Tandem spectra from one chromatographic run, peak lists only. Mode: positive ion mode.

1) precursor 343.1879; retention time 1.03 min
86.0744   225
95.0620   193
99.0572   185
100.0867   205
113.0698   203
130.0669   628
138.0618   331
153.0690   289
155.0823   616
156.9872   210
170.9674   205
173.1343   195
190.9716   198
244.1783   188
267.9281   210
284.1405   999
285.1450   180
305.2369   287
326.1640   311
331.2153   287
334.9122   185
343.1878   475

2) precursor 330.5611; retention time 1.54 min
116.0521   45
134.0608   79
144.0437   85
162.0556   999
163.0589   113
164.0704   53
184.0070   36
200.0013   82
202.0176   205
208.0607   212
209.0628   34
218.0127   105
220.0282   152
236.0227   161
238.0382   115
246.0062   197
254.0353   96
256.0515   54
264.0185   282
265.0220   53
282.0274   300
300.0400   90

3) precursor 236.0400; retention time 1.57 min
116.0514   111
134.0624   214
136.0787   132
144.0429   118
146.0592   179
162.0557   999
163.0597   166
164.0710   110
172.0067   101
174.0429   99
184.0073   101
198.9358   109
200.0012   346
201.0556   119
202.0186   338
205.0170   109
208.0274   112
210.0091   98
218.0122   185
220.0256   273
221.0342   104
228.0200   142

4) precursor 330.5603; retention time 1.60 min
116.0492   49
134.0596   102
144.0450   90
162.0557   999
163.0588   117
184.0079   66
200.0016   83
202.0178   143
206.0123   114
208.0612   120
210.0446   48
218.0140   57
220.0291   122
224.0229   86
236.0234   90
238.0384   152
239.0412   50
246.0079   178
254.0336   85
256.0493   74
264.0180   263
282.0293   297

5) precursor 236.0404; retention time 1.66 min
116.0496   317
134.0603   237
135.0667   58
144.0449   279
146.0612   146
148.0402   129
162.0556   999
163.0584   115
172.0068   97
174.0242   83
175.9830   71
184.0075   89
190.0191   114
192.0332   103
200.0028   62
202.0172   132
206.0122   160
210.0440   111
218.0134   58
219.9698   73
220.0309   111
224.0193   148

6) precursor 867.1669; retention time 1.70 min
264.0167   60
282.0297   114
453.0603   999
454.0638   257
455.0659   32
471.0698   311
472.0770   48
494.0830   23

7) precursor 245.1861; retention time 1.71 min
116.0494   195
134.0605   149
144.0452   233
148.0399   49
162.0549   999
163.0583   106
172.0063   53
174.0222   140
184.0075   82
190.0161   52
192.0334   156
200.0024   120
202.0174   254
206.0136   132
208.0264   66
210.0448   82
218.0128   113
220.0293   175
224.0234   109
228.0542   55
236.0248   98
238.0384   189

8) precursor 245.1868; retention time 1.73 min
86.0981   394
91.0561   79
116.0490   195
117.0574   76
134.0613   199
144.0448   295
162.0558   999
163.0588   85
174.0244   114
174.0567   96
184.0085   110
190.0239   109
192.0349   195
200.0004   106
202.0189   337
206.0085   79
210.0454   70
218.0131   138
220.0308   155
224.0263   97
236.0280   95
238.0389   312

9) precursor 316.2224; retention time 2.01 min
111.0581   118
112.0846   73
113.0717   108
126.0659   72
132.0465   122
134.0606   67
137.0479   84
140.0825   67
150.0554   92
165.0690   68
171.1486   104
187.0927   87
231.0753   348
231.1238   73
233.0874   74
233.1398   224
255.0858   67
257.0987   84
259.1181   388
277.1288   999
284.1154   202
302.1227   370

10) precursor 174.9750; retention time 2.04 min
78.9961   145
84.9620   109
90.9819   155
94.0566   145
98.9858   155
114.9546   153
116.9754   226
120.0202   116
120.0463   136
120.9536   269
122.9431   114
126.0395   109
128.9824   109
133.9811   261
138.9506   353
142.9820   228
143.9821   109
146.9962   114
156.9632   500
157.9624   134
158.9709   175
174.9745   999

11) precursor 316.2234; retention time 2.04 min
126.0677   109
127.0761   104
128.1079   110
132.0431   171
148.0451   125
150.0564   304
168.0837   133
173.1268   112
187.0939   274
202.0974   255
217.1580   103
227.0817   103
231.0767   516
231.1242   111
233.1353   219
242.0920   102
257.1065   107
259.1185   454
277.1297   999
284.1151   412
302.1255   388
313.9304   102

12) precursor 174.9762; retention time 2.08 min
78.9255   123
78.9874   179
93.0702   127
118.0272   121
132.0393   125
132.9753   117
133.9801   117
134.9415   185
138.0314   116
138.9552   324
140.9617   117
142.9880   265
144.9715   121
152.9542   129
156.9686   244
157.9637   186
158.9675   117
162.0690   147
164.9619   125
170.9691   132
172.9694   129
174.9744   999

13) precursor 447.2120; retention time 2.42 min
84.0465   64
85.9655   80
117.0337   99
127.0369   64
129.1005   89
143.9845   61
145.0267   353
146.0313   90
150.0927   57
159.0938   62
175.0380   189
177.0270   96
177.0548   999
178.0582   159
186.1156   78
252.1825   69
286.1269   59
288.9687   108
311.0927   134
313.0904   80
339.4089   60
348.6601   63

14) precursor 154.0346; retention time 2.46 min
65.0291   55
90.0496   83
91.0534   117
101.0367   60
107.0514   85
114.0316   57
115.9823   57
117.0575   93
118.0687   73
119.0501   62
120.0226   74
127.0415   64
128.0495   999
128.9668   54
129.0541   200
130.0646   111
133.9791   55
134.9424   61
138.0339   70
145.0506   143
146.0603   550
147.0626   83

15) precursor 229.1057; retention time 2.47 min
118.0676   65
121.0878   81
128.0501   364
129.0504   88
130.0649   63
132.0452   101
146.0607   999
147.0627   74
148.0419   60
148.0767   84
154.0714   70
158.0989   81
183.0944   65
184.0091   363
185.0127   61
186.0270   67
202.0196   283
203.0244   60
204.0337   67
218.0155   70
220.0312   299
221.0313   91

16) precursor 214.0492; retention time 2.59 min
104.9575   142
116.0506   518
128.0524   183
129.0539   219
130.0613   246
132.0478   223
133.9836   146
134.9422   162
144.0457   225
146.0629   327
147.0656   195
152.0745   144
152.9559   148
162.0557   936
163.0652   156
169.9032   158
184.0094   611
190.0139   144
198.9935   156
202.0187   999
203.0224   252
206.0053   236

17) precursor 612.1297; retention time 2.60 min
52.8941   37
146.0611   98
147.0639   60
192.0654   76
220.0304   39
230.0132   438
231.0165   119
238.0402   43
240.0468   32
248.0237   575
249.0261   65
257.0290   114
266.0338   676
267.0343   113
284.0446   112
285.0520   34
421.0704   999
422.0733   253
423.0745   56
439.0776   212
440.0869   48
495.0318   35

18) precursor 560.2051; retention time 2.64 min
140.0678   77
181.0562   74
201.0549   739
202.0553   144
223.1508   82
256.0592   230
265.0833   119
291.0681   162
296.1080   132
297.1129   79
298.1077   221
323.0916   780
324.0959   270
349.1097   91
351.0892   104
352.1176   89
394.1653   205
422.1596   999
423.1631   310
439.1861   932
440.1894   362
475.9557   79

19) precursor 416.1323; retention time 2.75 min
86.0971   62
110.0722   81
120.0803   40
129.0993   51
130.0487   54
142.0518   48
143.1129   64
146.0963   64
156.0841   54
184.0923   45
232.0922   42
236.1407   42
238.1214   47
247.1042   51
249.0776   48
269.0517   45
293.1074   63
297.1054   45
302.1423   52
311.1110   59
414.2206   75
416.1323   999

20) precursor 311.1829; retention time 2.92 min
84.9603   100
91.0521   95
91.0654   99
129.0434   106
137.0584   125
152.0570   189
168.0432   189
180.0072   94
197.0148   115
197.1273   127
202.0194   143
211.0382   104
211.0815   120
237.1620   111
247.1365   118
263.1627   229
267.0878   163
279.1278   105
293.1734   405
294.9145   127
303.1157   130
311.1815   999

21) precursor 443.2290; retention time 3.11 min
107.0486   150
114.1013   80
116.0725   155
150.1270   87
173.0567   89
185.1296   90
205.1342   232
206.1182   999
207.1197   149
220.1327   126
223.1491   84
277.1939   111
294.2172   106
297.0767   285
307.0863   91
314.0750   102
338.1722   81
357.0972   406
358.1012   90
425.2400   91
428.1675   130
443.2258   323

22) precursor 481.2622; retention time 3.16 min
107.0494   117
110.0689   131
153.1085   124
156.0779   312
159.0895   161
169.0943   143
173.1289   131
177.0558   201
178.0605   145
187.0700   122
201.1302   236
226.1563   135
233.1173   145
235.1048   161
239.0845   116
253.1661   124
304.1719   149
330.1491   162
332.0781   126
347.1010   230
478.2631   192
481.2636   999

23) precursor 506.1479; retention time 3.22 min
131.0876   189
132.0874   174
133.0854   358
136.0493   377
147.0422   203
155.0636   191
156.0769   258
166.0627   177
210.1238   193
215.1411   265
216.1144   174
226.0331   221
231.0667   184
233.1068   268
245.1857   172
251.0759   231
272.0338   186
277.0970   174
334.1493   175
366.2072   174
460.1438   237
506.1489   999

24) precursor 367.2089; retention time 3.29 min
86.0969   102
91.0542   139
109.1037   107
120.0814   220
129.0730   95
131.0477   142
143.0869   113
147.0833   91
161.0635   91
183.1174   150
194.1468   134
207.1136   92
217.1175   119
220.0368   96
241.0788   97
242.0675   97
263.1250   147
285.1867   112
330.2202   95
349.2116   109
365.1914   175
367.2103   999

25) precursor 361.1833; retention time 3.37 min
84.0813   82
86.1003   38
105.0696   85
107.0473   40
129.9576   38
132.0441   54
145.1073   38
152.0722   39
161.9604   41
162.0894   52
172.0635   37
186.0505   39
186.1265   47
193.2034   40
216.2337   40
231.1201   71
243.1109   53
251.1769   42
256.0173   41
289.1626   999
290.1651   127
361.1834   493

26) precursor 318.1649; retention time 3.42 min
84.0823   464
93.9950   454
107.0472   711
107.0822   409
108.0807   636
116.0671   590
120.0787   454
124.0748   767
130.0663   464
133.0647   605
145.1022   676
150.0879   444
151.1614   479
162.0564   504
188.0678   605
191.0841   519
197.0155   409
217.1260   545
224.0813   409
225.1348   419
252.1944   999
270.2036   530

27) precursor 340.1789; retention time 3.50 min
103.0539   907
110.0735   630
122.0601   669
132.0845   938
138.0923   822
139.9793   669
140.0428   768
145.1034   630
157.0988   860
159.0941   915
174.0931   799
196.1362   669
219.0773   622
235.0747   699
249.1175   676
250.0786   945
273.0417   815
283.0823   999
288.1655   676
291.9202   638
293.0864   699
324.1679   722

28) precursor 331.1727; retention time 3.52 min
86.0984   34
95.0946   32
107.0491   55
110.0710   31
120.0804   45
136.0766   31
156.0800   35
187.0715   36
201.1107   37
239.0789   48
245.0737   37
247.0758   91
259.1517   999
260.1583   121
265.0899   37
267.0634   31
268.2602   31
273.1684   40
313.1022   32
329.1841   31
329.2094   59
331.1718   629

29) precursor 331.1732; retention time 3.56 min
95.0697   45
107.0487   61
107.0855   57
127.0414   43
133.0697   58
169.0144   48
171.1232   80
173.0567   51
175.1087   68
215.1590   44
225.0920   61
245.0754   75
247.0784   44
259.1510   999
260.1551   119
265.0850   68
267.0933   72
269.2050   43
270.1125   47
273.1712   87
311.1115   53
331.1724   651

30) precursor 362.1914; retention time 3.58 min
96.0472   717
97.0316   685
97.0669   693
110.0730   951
112.9979   814
117.0702   781
121.1052   644
131.0881   854
136.0633   822
143.0858   701
145.0984   999
147.1209   838
159.0879   870
179.0741   919
185.0685   838
186.1127   709
243.0634   653
243.0921   758
261.1389   991
264.1408   781
287.1200   693
325.0690   749

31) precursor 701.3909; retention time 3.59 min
84.0429   41
116.0691   52
159.0947   67
189.1271   46
247.1487   39
283.1140   44
337.0656   41
341.1849   46
347.1328   37
357.1811   45
369.0545   46
378.6754   36
399.0110   47
419.1318   42
455.1536   46
473.4220   40
541.6598   37
550.5048   39
558.1198   38
644.0087   43
699.2780   63
701.3930   999

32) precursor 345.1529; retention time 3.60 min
56.0618   70
83.0508   75
93.0678   106
107.0523   70
107.0851   81
116.0738   74
155.1172   86
161.0970   77
163.1058   94
174.0382   70
180.0740   103
213.1634   87
269.0842   79
273.1313   999
274.1344   154
287.1468   149
292.0897   77
304.2062   71
309.0841   113
327.0980   89
328.1650   91
345.1519   762

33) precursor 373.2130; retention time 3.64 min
91.0579   27
95.0639   35
107.0823   28
125.0974   34
155.1148   31
157.1033   31
170.0612   67
189.0534   35
195.1146   26
212.0272   27
215.0630   33
215.0816   30
221.1430   26
225.1371   34
234.0614   26
264.1377   26
303.1785   999
304.1787   145
313.1333   26
345.1267   32
345.1773   34
373.2139   54

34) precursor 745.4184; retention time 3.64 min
98.0231   28
111.0957   30
129.1046   30
175.1234   28
180.1030   41
209.1050   42
243.1356   47
297.1133   30
320.0768   34
359.1581   29
383.2051   35
396.1533   33
397.1756   28
425.0762   35
437.2017   36
438.2140   31
445.1242   29
491.3050   32
542.2941   28
543.2482   29
576.2287   28
745.4190   999

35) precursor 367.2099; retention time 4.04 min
96.0843   126
107.0894   178
108.0851   121
109.1058   168
118.0381   139
119.0858   370
122.0962   131
135.1240   153
150.0916   127
179.1406   119
193.0847   119
226.0241   121
231.1486   149
244.2065   121
267.1140   201
269.1402   121
339.0996   122
348.2267   154
349.2254   127
365.1936   223
365.2876   178
367.2091   999

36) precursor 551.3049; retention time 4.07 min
132.0806   97
133.0732   70
135.1176   82
137.0631   77
156.0799   80
157.0795   68
184.0633   116
229.1587   88
244.0821   111
263.1359   87
284.1402   83
353.1539   96
359.1997   69
455.1456   73
468.3198   83
473.2971   73
479.2831   555
480.2842   118
481.2422   76
495.1921   72
549.3184   123
551.3030   999

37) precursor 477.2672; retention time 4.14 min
116.0710   31
120.0841   32
153.0910   26
211.0659   28
229.0746   53
247.0860   63
271.1206   25
272.0377   34
333.1700   41
347.2086   34
351.1845   58
352.1836   30
355.1737   31
369.1987   45
388.2084   37
405.2452   999
406.2474   244
407.2542   39
433.1560   36
452.1761   40
475.2859   26
477.2659   760

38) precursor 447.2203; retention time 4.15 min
84.0829   64
104.0510   51
125.0216   40
131.0880   45
161.1006   48
163.0814   46
166.0871   50
177.0517   41
181.0890   51
245.0471   45
279.1021   55
295.1074   40
317.1960   121
318.1951   58
333.1725   44
375.1981   999
376.1988   191
377.2008   84
401.2162   46
431.2030   40
445.2481   59
447.2177   529

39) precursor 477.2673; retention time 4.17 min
119.0834   24
133.1006   28
184.0711   30
211.0661   40
212.0687   27
229.0763   34
247.0891   28
333.1726   45
335.1903   30
347.2027   39
351.1839   105
352.1902   57
353.1903   23
369.1901   65
387.2049   24
405.2460   891
406.2502   223
407.2594   44
419.2628   33
420.2703   24
435.1564   23
477.2669   999

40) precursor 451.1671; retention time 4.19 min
110.0717   357
120.0795   190
129.0999   209
131.0845   182
136.0639   293
147.1176   207
156.0795   619
158.0225   178
180.0782   193
211.0658   190
227.0310   183
229.0715   281
247.0793   198
255.0936   219
285.1527   177
333.1738   276
351.1834   999
369.1939   486
404.2914   172
433.1520   340
449.2691   185
451.1627   220

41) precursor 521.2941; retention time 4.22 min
116.0702   50
178.0910   35
199.1112   34
211.1104   39
216.1408   43
229.0779   37
229.1607   34
243.0896   45
244.0942   49
307.1883   36
325.1755   36
347.1772   34
348.0973   38
367.1855   34
378.1541   151
379.1581   36
401.1940   36
449.2716   821
450.2758   148
518.3403   34
519.3242   54
521.2928   999

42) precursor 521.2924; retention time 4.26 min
91.0555   41
110.0720   43
131.0856   44
145.0280   31
169.1294   44
181.0999   36
185.0863   33
185.1315   30
323.1248   31
364.1558   29
378.1488   61
381.1554   32
449.2719   964
450.2758   146
451.2744   68
464.2893   29
500.2432   37
501.2567   32
503.2982   29
519.2936   53
519.3339   50
521.2932   999

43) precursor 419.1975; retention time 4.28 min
115.0076   169
133.0173   257
173.0513   305
191.0612   482
209.0690   187
231.0909   342
247.0891   137
249.1016   734
263.1166   157
267.1171   229
273.1671   528
289.1320   514
290.1325   150
307.1451   618
308.1469   172
345.1885   999
346.1898   306
347.1740   853
348.1771   155
416.3354   144
417.2058   383
419.1966   780

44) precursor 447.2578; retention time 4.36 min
124.0758   57
134.0275   22
136.0622   32
140.1086   46
156.0746   35
185.1319   23
375.2359   999
376.2390   152
377.2377   46
445.2635   27
447.2574   790

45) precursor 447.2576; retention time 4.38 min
93.0699   26
121.1016   21
124.0747   37
132.0814   23
136.0631   44
140.1069   31
349.1675   20
351.1817   33
375.2359   999
376.2375   227
377.2412   37
389.2524   30
445.2540   27
447.2571   906

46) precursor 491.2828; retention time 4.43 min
95.0866   19
121.0999   23
130.0859   22
137.0577   20
183.1866   19
208.0983   21
211.0680   34
229.0732   25
255.0943   29
333.1740   50
351.1861   139
352.1897   29
361.2199   32
366.1658   27
369.1964   59
387.2039   33
419.2617   924
420.2635   183
421.2726   32
465.2563   19
489.3196   31
491.2829   999

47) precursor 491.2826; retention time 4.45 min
119.0869   22
147.1171   26
148.0808   25
229.0777   26
243.0925   22
245.1146   26
247.0807   22
251.1492   22
269.1131   23
333.1738   29
334.1844   21
351.1842   73
352.1897   30
352.2324   25
369.1955   78
370.2008   29
419.2623   890
420.2658   250
421.2723   55
433.2786   41
489.3092   27
491.2844   999

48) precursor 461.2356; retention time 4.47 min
131.0819   50
137.0468   49
144.1014   59
145.1033   55
148.0602   57
158.0328   48
159.1193   43
210.1501   48
213.1035   47
230.1522   58
239.0983   43
261.1046   45
313.2027   44
331.1773   83
331.2092   188
332.2164   55
389.2151   999
390.2177   194
403.2300   163
458.3451   59
459.2849   47
461.2363   739

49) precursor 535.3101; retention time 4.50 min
95.0853   25
130.0882   20
162.0615   23
180.1016   20
239.0830   23
243.0905   20
284.1270   18
321.3874   22
409.1659   19
411.2250   25
429.2303   20
447.2429   27
463.2885   572
464.2914   146
465.2480   30
465.2834   22
466.2947   21
477.3080   26
478.3172   19
497.2520   23
533.3546   29
535.3095   999

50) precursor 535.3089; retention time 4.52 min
171.1145   29
173.0913   28
181.0706   25
279.1891   38
291.1632   24
293.2157   29
349.1391   22
349.1676   26
353.1444   26
361.1884   28
386.2197   25
404.7943   24
420.2620   22
447.2451   39
453.1813   33
463.2874   595
463.5156   23
464.2898   134
464.3424   23
465.2957   50
469.2448   31
535.3085   999

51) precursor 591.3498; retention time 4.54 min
105.0705   24
117.0712   38
191.0863   26
233.1337   155
234.1369   34
278.1913   999
279.1947   203

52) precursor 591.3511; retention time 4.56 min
105.0709   39
117.0713   31
191.0875   39
233.1340   188
234.1365   40
278.1919   999
279.1953   203

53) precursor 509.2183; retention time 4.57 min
86.0944   65
147.1158   60
159.0769   65
166.0619   47
184.0738   730
185.0802   65
198.0911   71
255.2042   45
278.1885   104
291.1095   57
369.1902   57
373.2761   51
385.1898   67
411.2515   999
412.2543   360
413.2564   65
423.7299   46
429.2630   323
430.2619   310
473.3572   51
474.2975   50
492.3147   46

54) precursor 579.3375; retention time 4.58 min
84.0826   36
110.0737   29
121.0640   29
144.0400   31
146.0343   29
146.0655   28
175.1468   36
179.0357   28
219.0643   42
278.1908   55
299.0971   38
338.1111   33
347.1116   29
397.2035   30
399.2044   33
416.2784   37
443.1850   48
449.2844   39
507.3156   365
508.3195   128
509.3193   40
579.3354   999

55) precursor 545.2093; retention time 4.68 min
181.1025   175
193.1230   203
229.1607   278
255.2192   203
257.1840   172
278.1921   193
317.2117   177
371.2104   322
393.2753   266
411.2213   297
411.2885   512
429.2345   268
429.2977   999
430.3016   275
447.2390   320
465.2479   239
485.2733   187
509.1976   195
527.1981   512
528.1963   213
529.3069   249
543.3300   179

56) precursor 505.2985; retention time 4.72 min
109.1036   22
355.2655   30
375.2344   22
433.2768   999
434.2789   179
435.2831   38
505.2989   935

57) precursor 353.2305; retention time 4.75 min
95.0840   184
98.9801   127
107.0878   121
119.0878   116
131.0847   163
133.0615   144
145.0988   144
159.1145   168
183.1164   135
191.1051   118
193.1203   165
197.1302   139
200.2029   249
229.0735   169
239.1379   150
248.0998   122
253.1354   116
261.1205   138
287.0822   121
335.1435   118
351.2164   151
353.2283   999

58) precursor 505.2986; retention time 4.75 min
104.1160   26
121.1020   29
147.1169   29
189.1633   31
199.1460   31
203.1457   28
217.1553   27
251.1752   35
297.1911   30
313.1367   26
335.2190   31
369.2004   40
375.2378   27
411.2524   36
433.2771   879
434.2819   151
435.2816   48
444.2717   34
447.2444   45
447.2907   55
503.3019   59
505.2978   999

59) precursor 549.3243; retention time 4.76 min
120.0806   21
131.0869   18
137.0080   15
144.1075   18
239.1625   18
255.1495   15
257.1806   22
379.2404   18
401.7039   15
428.8695   15
436.2684   18
477.3032   549
478.3060   258
479.3083   41
491.3621   15
528.3105   18
529.3553   25
530.3568   18
533.3416   20
546.3370   29
547.3560   97
549.3250   999

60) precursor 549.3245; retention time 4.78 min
113.0761   16
146.0587   17
156.0853   16
159.1165   20
179.1062   20
199.1484   17
303.1760   16
353.2175   18
357.1902   16
378.2191   21
410.2234   20
419.2631   24
445.1939   16
445.2257   16
477.3034   776
478.3068   157
479.3111   56
546.3047   17
547.3545   102
549.3250   999

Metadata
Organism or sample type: Mus musculus
Acquired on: maXis
Sample: material: feces; method: C18 reverse phase, positive ESI LC-MS/MS; treatment stage: Treatment; treatment: pHMO in drinking water; time: day of treatment: d6
MassIVE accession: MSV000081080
